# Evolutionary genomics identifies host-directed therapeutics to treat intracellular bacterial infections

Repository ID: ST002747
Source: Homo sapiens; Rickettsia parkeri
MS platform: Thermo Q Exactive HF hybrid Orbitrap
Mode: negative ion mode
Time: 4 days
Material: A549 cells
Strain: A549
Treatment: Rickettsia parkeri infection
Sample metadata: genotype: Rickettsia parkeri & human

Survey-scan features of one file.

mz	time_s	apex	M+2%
372.9643	487	2.1e5	-
400.1460	487	1.9e5	-
120.0124	487	1.9e5	-
190.9839	487	1.6e5	-
232.9443	487	1.5e5	-
93.0079	487	1.5e5	-
234.9942	487	1.4e5	-
233.9298	487	1.4e5	-
322.9139	487	1.1e5	-
325.0294	487	1.1e5	-
279.0237	487	1.0e5	-
89.0244	487	1.3e6	-
61.9882	487	1.1e6	-
215.1037	487	1.1e6	-
161.0454	487	8.5e5	-
287.0522	487	8.5e5	-
113.0243	487	8.0e5	-
187.9417	487	6.3e5	-
425.0915	487	6.0e5	-
232.9312	487	4.3e5	-
165.0224	487	3.6e5	-
164.9569	487	3.2e5	-
229.9371	487	2.5e5	-
105.0192	487	2.4e5	-
111.0198	487	2.3e5	-
274.1408	487	2.0e5	-
282.0426	487	2.0e5	-
509.2728	487	1.8e5	-
440.9519	487	1.5e5	-
374.1090	487	1.5e5	-
254.9264	487	1.4e5	-
89.2764	487	1.4e5	-
239.0771	487	1.3e5	-
228.9577	487	1.2e5	-
195.0509	487	1.2e5	-
223.9418	487	1.1e5	-
282.1458	487	1.1e5	-
89.2782	487	1.1e5	-
147.0298	487	1.1e5	-
192.9995	487	1.0e5	-
